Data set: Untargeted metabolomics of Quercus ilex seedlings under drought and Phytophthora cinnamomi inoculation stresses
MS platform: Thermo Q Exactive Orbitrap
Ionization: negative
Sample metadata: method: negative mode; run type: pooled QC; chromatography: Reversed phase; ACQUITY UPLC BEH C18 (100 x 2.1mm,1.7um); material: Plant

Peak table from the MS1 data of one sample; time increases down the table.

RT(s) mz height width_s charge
423 473.202 9.1e5 4 1
423 653.150 5.6e6 3 1
423 637.247 1.9e6 3 1
423 767.143 1.3e6 3 1
423 503.211 8.2e5 3 -
423 435.223 1.3e6 3 1
424 100.933 6.4e6 2 -
424 110.976 3.3e6 12 -
424 531.113 2.4e6 3 1
424 607.203 1.1e6 3 1
424 667.236 7.5e5 3 1
424 130.944 3.8e6 3 -
424 475.218 1.1e6 7 1
424 91.004 6.0e6 3 -
424 491.192 5.8e6 3 1
424 605.184 2.6e6 3 1
424 537.197 2.3e6 3 1
424 377.181 2.1e6 4 -
424 429.176 1.5e6 11 -
424 487.218 1.0e6 5 1
424 463.218 9.8e5 5 1
424 617.260 8.9e5 3 1
424 289.105 8.9e5 3 1
424 495.150 7.4e5 3 1
425 223.134 2.3e6 3 1
425 737.132 1.8e6 3 1
425 549.158 1.5e6 3 1
425 623.140 6.4e6 3 1
425 509.179 1.3e6 3 -
425 441.191 1.1e6 4 1
425 335.111 1.0e6 3 1
425 571.179 1.0e6 6 1
426 587.195 6.0e6 5 1
426 513.231 3.5e6 3 1
426 387.069 1.2e6 3 1
426 651.154 9.0e5 3 1
426 273.077 4.2e6 3 1
426 583.166 4.0e6 3 1
426 497.166 2.6e6 3 1
426 559.218 1.4e6 3 1
427 100.933 6.9e6 2 -
427 529.168 1.5e6 3 1
427 236.096 1.4e6 2 -
427 467.168 1.0e6 3 1
427 545.184 6.6e6 3 1
427 643.166 2.1e6 3 1
427 431.191 2.0e6 4 1
427 485.166 1.3e6 3 1
427 597.254 1.1e6 3 1
427 435.093 7.7e5 3 1
427 593.129 4.1e6 3 1
427 130.944 4.0e6 3 -
427 577.286 1.3e6 6 -
427 619.260 1.2e6 4 1
428 243.160 1.5e6 3 1
428 452.167 1.3e6 3 1
428 91.004 6.3e6 4 -
428 112.982 2.7e6 3 -
428 405.176 7.6e5 3 -
428 569.202 1.0e6 3 1
428 195.066 9.7e5 3 -
429 511.217 1.6e6 6 -
429 463.255 1.5e6 3 1
429 567.134 1.5e6 3 1
429 613.286 1.3e6 3 1
429 455.213 1.1e6 3 1
429 575.270 7.5e5 4 1
429 100.933 7.1e6 4 -
429 78.959 1.9e6 28 -
429 581.186 9.9e5 3 1
429 130.944 4.3e6 4 -
429 659.270 3.5e6 3 1
429 635.325 1.6e6 3 1
430 543.207 6.3e6 3 1
430 567.338 3.9e6 3 1
430 573.218 2.8e6 3 1
430 112.982 2.6e6 3 -
430 611.195 2.4e6 3 1
430 481.228 1.1e6 5 1
430 809.301 1.5e6 3 1
430 445.207 1.5e6 4 1
430 627.265 1.4e6 8 1
430 675.359 8.6e5 3 1
430 523.238 2.2e6 3 1
430 419.228 1.7e6 3 1
430 463.124 1.4e6 3 1
430 537.218 1.0e6 3 1
430 463.218 9.2e5 4 -
431 201.113 1.9e6 3 1
431 487.216 8.6e5 3 1
431 507.207 6.9e6 4 1
431 559.200 5.3e6 3 1
431 575.194 3.4e6 3 1
431 503.213 1.8e6 4 1
431 543.184 1.0e6 4 1
432 535.202 7.8e6 3 1
432 377.181 1.4e6 6 1
432 615.244 1.2e6 3 1
432 589.249 4.6e6 3 1
432 112.989 2.5e6 20 -
432 603.190 1.8e6 3 1
432 657.237 1.5e6 3 1
432 100.933 6.5e6 2 -
432 477.234 2.1e6 4 1
433 441.137 5.7e6 3 1
433 795.286 1.0e6 3 1
433 195.066 1.3e6 3 1
433 226.927 7.5e5 32 -
433 91.004 5.8e6 5 -
433 601.228 1.1e6 5 1
433 197.963 9.2e5 32 -
434 100.933 7.7e6 2 -
434 499.182 4.3e6 3 1
434 545.222 2.9e6 3 1
434 525.233 2.2e6 3 1
434 223.134 1.1e6 3 1
434 531.113 9.3e5 7 1
434 643.165 8.1e5 3 1
434 495.245 7.6e5 2 1
434 130.944 4.7e6 4 -
434 611.270 1.4e6 3 1
434 521.223 3.7e6 3 1
434 533.259 8.4e5 4 1
434 471.150 7.5e5 3 1
435 629.185 4.4e6 3 1
435 589.212 9.8e5 3 1
435 441.191 1.4e6 4 1
435 505.229 1.1e6 3 1
435 475.218 8.3e5 4 -
435 537.233 7.6e5 3 1
435 423.071 9.9e5 3 1
435 407.301 2.6e6 3 1
435 595.239 1.9e6 3 1
435 483.200 1.9e6 3 1
435 549.233 9.4e5 3 1
436 545.200 2.7e6 3 1
436 639.135 8.3e5 3 1
436 593.129 4.7e6 3 1
436 635.325 1.4e6 3 -
436 565.249 1.4e6 4 1
436 707.122 8.5e5 3 1
436 523.217 7.6e5 9 -
436 521.202 1.5e6 3 1
436 599.233 7.9e5 3 1
437 549.254 7.9e5 4 1
437 389.181 7.6e5 3 1
438 445.244 4.9e6 3 1
438 423.296 3.1e6 3 1
438 491.283 3.0e6 5 1
438 520.909 2.2e6 17 1
438 232.944 1.7e6 31 -
438 483.184 1.4e6 3 -
438 102.957 9.1e5 18 -
438 513.231 1.7e6 4 1
438 415.197 1.3e6 3 1
438 216.928 7.7e5 18 -
438 100.933 7.7e6 4 -
438 257.082 4.4e6 3 1
438 110.976 3.9e6 13 -
438 78.959 2.0e6 11 -
439 384.935 6.8e6 20 1
439 371.074 4.5e6 3 1
439 112.982 3.0e6 10 -
439 651.134 1.5e6 3 1
439 515.212 1.3e6 3 1
439 373.150 2.5e6 3 -
439 623.140 9.6e5 3 1
439 441.137 8.3e5 4 -
439 561.291 7.5e5 11 1
440 625.285 6.7e6 3 1
440 663.262 2.7e6 3 1
440 601.228 1.1e6 3 -
440 693.248 9.5e5 3 1
440 113.024 8.3e5 4 -
441 573.184 1.3e6 3 1
441 611.270 1.1e6 3 1
441 565.166 9.0e5 4 1
441 593.153 3.5e6 3 1
441 167.108 1.2e6 3 1
441 113.989 8.1e6 8 -
441 91.004 6.6e6 4 -
441 461.202 4.7e6 3 1
441 969.417 3.2e6 2 1
441 579.137 2.2e6 3 1
441 339.092 1.1e6 3 1
441 126.804 9.4e5 3 -
441 637.165 7.6e5 3 1
441 643.182 3.3e6 4 1
441 524.198 2.8e6 3 -
441 627.166 2.0e6 4 -
441 505.208 1.9e6 3 1
441 333.137 1.3e6 3 1
442 233.085 2.9e6 3 1
442 535.219 1.3e6 3 1
442 531.241 1.2e6 4 1
442 463.219 8.5e5 3 1
442 407.301 1.9e6 3 1
442 243.160 1.8e6 5 1
442 473.273 1.2e6 3 -
442 475.288 8.5e5 3 1
442 210.884 7.5e5 2 -
442 405.285 2.7e6 4 1
442 463.254 1.1e6 4 -
442 469.228 1.0e6 4 -
443 492.216 7.7e6 4 1
443 597.291 4.2e6 3 1
443 185.118 9.6e5 3 -
443 389.181 8.0e5 3 -
443 481.185 1.3e6 4 1
444 445.207 2.7e6 4 -
444 543.184 1.7e6 3 -
444 100.933 7.6e6 4 -
444 599.212 1.4e6 3 1
444 489.234 1.4e6 4 1
444 551.213 1.1e6 4 1
444 91.004 6.6e6 2 -
444 114.990 1.7e6 4 -
444 535.275 1.6e6 3 1
444 621.215 1.2e6 3 1
444 527.249 9.2e5 3 -
444 569.223 8.8e5 3 1
445 535.200 8.2e5 6 1
445 565.249 9.1e5 3 1
446 613.285 1.6e6 3 1
446 507.239 1.0e6 3 -
446 461.202 6.1e6 3 1
446 293.087 2.5e6 3 1
446 593.153 2.2e6 3 -
446 507.247 1.2e6 3 -
446 565.160 1.2e6 3 1
446 613.187 1.1e6 4 1
446 483.200 6.8e6 4 1
446 545.200 6.3e6 4 1
446 579.174 3.1e6 3 1
446 510.217 2.7e6 3 -
446 112.990 2.5e6 28 -
446 524.198 1.5e6 3 -
446 89.024 1.2e6 125 -
447 100.933 6.3e6 2 -
447 629.204 1.8e6 3 1
447 481.171 9.6e5 4 1
447 627.168 1.7e6 4 1
447 421.280 9.5e5 4 1
447 255.160 1.2e6 3 1
447 489.268 1.1e6 4 1
447 405.285 3.6e6 5 1
447 647.327 3.4e6 2 1
447 473.272 1.6e6 5 1
447 441.137 1.1e6 3 1
448 91.004 6.0e6 3 1
448 633.348 5.2e6 3 1
448 291.121 1.9e6 3 1
448 617.317 1.6e6 6 1
448 581.259 1.1e6 3 1
448 551.249 4.1e6 3 1
448 373.150 2.7e6 3 1
448 389.080 1.1e6 3 -
448 685.379 8.0e5 3 1
448 367.115 7.5e5 3 -
448 445.244 5.9e6 3 1
448 283.095 1.6e6 3 -
448 637.341 1.3e6 9 -
448 315.076 1.2e6 3 1
448 597.291 9.4e5 4 -
449 321.092 6.0e6 3 1
449 513.231 2.7e6 3 1
449 537.233 2.6e6 4 -
449 509.238 1.7e6 4 1
449 305.077 1.6e6 3 -
449 393.225 1.4e6 2 1
449 611.306 9.7e5 3 1
449 243.076 7.5e5 3 -
449 411.069 1.5e6 3 1
449 565.249 1.3e6 3 1
449 297.076 1.0e6 3 1
450 655.332 3.7e6 3 1
450 479.155 1.9e6 3 1
450 569.353 3.0e6 9 1
450 593.129 1.3e6 3 1
450 507.223 1.1e6 3 1
450 228.160 1.1e6 3 -
450 505.207 7.4e5 3 1
451 130.944 5.2e6 13 -
451 235.926 2.2e6 104 -
451 112.981 2.6e6 8 -
452 113.555 7.6e5 2 -
453 645.273 9.9e5 4 1
453 577.286 4.4e6 5 1
453 459.223 1.3e6 3 1
453 547.239 1.2e6 3 1
453 113.989 8.3e6 3 -
453 589.210 2.8e6 4 1
453 611.306 1.9e6 3 1
453 539.249 1.7e6 3 1
454 795.286 9.6e5 4 1
454 569.260 9.5e5 4 1
454 483.223 7.6e5 5 1
454 755.161 1.0e6 3 1
454 112.420 1.0e6 8 -
454 505.228 4.7e6 3 1
454 405.285 3.4e6 4 1
454 573.216 8.6e5 3 1
455 749.132 2.2e6 3 1
455 613.191 3.6e6 3 1
455 225.113 2.3e6 3 1
455 501.161 9.8e5 3 1
455 443.228 8.8e5 4 -
455 447.222 1.4e6 5 -
456 599.234 5.0e6 4 1
456 545.200 1.2e6 3 -
456 479.213 1.0e6 3 1
456 667.221 9.6e5 3 1
456 561.216 5.0e6 4 1
456 569.353 3.1e6 4 1
456 513.231 1.1e6 5 1
456 637.341 1.1e6 4 -
456 483.200 1.0e6 3 1
456 91.004 6.2e6 3 -
456 527.249 7.5e5 3 1
457 675.228 8.3e5 4 -
458 267.123 4.3e6 3 1
458 617.317 2.0e6 6 1
458 461.202 1.5e6 4 1
458 113.555 1.0e6 9 -
458 685.379 9.5e5 3 1
458 469.228 1.5e6 3 1
458 112.982 2.9e6 3 -
458 78.959 2.0e6 13 -
459 112.981 2.6e6 6 -
459 445.244 2.6e6 9 1
459 130.944 5.3e6 5 -
459 567.207 8.9e5 3 1
460 507.243 3.9e6 6 1
460 635.139 1.6e6 3 -
460 509.165 1.2e6 3 1
460 443.153 5.4e6 3 1
460 577.210 1.8e6 3 1
460 711.395 9.4e5 3 1
460 509.223 7.3e6 4 1
460 575.249 1.1e6 3 1
460 537.216 8.9e5 5 1
460 365.136 8.7e5 3 1
461 569.223 7.5e6 3 1
461 130.944 5.6e6 3 -
461 637.210 1.9e6 3 1
461 443.228 1.4e6 5 1
461 511.214 8.3e5 4 1
462 78.959 2.0e6 7 -
462 563.234 1.2e6 3 1
462 91.004 5.8e6 2 -
462 461.239 1.6e6 4 1
463 577.286 2.9e6 5 1
463 549.254 1.3e6 3 -
463 112.420 7.4e5 2 -
463 209.082 1.9e6 4 1
463 301.165 9.4e5 3 1
463 613.191 9.1e5 3 -
463 562.219 1.2e6 3 -
464 483.186 4.1e6 3 1
464 567.338 1.5e6 4 1
464 447.222 1.4e6 4 1
464 545.200 1.1e6 4 -
464 495.234 1.0e6 3 1
464 635.326 7.6e5 3 1
464 130.944 5.6e6 2 -
464 112.989 2.4e6 9 -
464 523.238 1.7e6 3 1
465 495.187 3.4e6 3 1
465 383.168 1.3e6 3 1
465 537.291 7.9e5 3 1
465 435.224 7.5e5 3 -
466 91.004 6.0e6 4 -
466 405.285 5.0e6 3 1
466 473.272 3.5e6 4 1
466 112.982 2.9e6 6 -
466 315.181 1.6e6 3 1
466 130.944 6.2e6 5 -
466 110.976 4.4e6 27 -
466 271.155 8.0e5 3 1
466 637.211 1.0e6 3 1
466 269.175 4.8e6 3 1
466 569.223 4.2e6 4 1
467 173.118 4.5e6 3 1
467 607.202 1.8e6 3 1
467 561.196 1.1e6 3 1
467 507.243 9.3e5 3 1
467 241.105 8.1e5 3 -
467 78.959 2.1e6 2 -
467 429.173 1.6e6 3 1
468 615.301 4.1e6 3 1
468 569.202 9.3e5 3 1
469 91.004 5.9e6 2 -
469 659.270 5.1e6 3 1
469 529.226 1.6e6 3 1
469 513.231 1.5e6 5 1
469 215.128 1.4e6 3 1
469 461.239 4.2e6 3 1
469 597.291 1.0e6 4 1
470 631.202 1.0e6 3 1
470 477.176 7.5e5 5 1
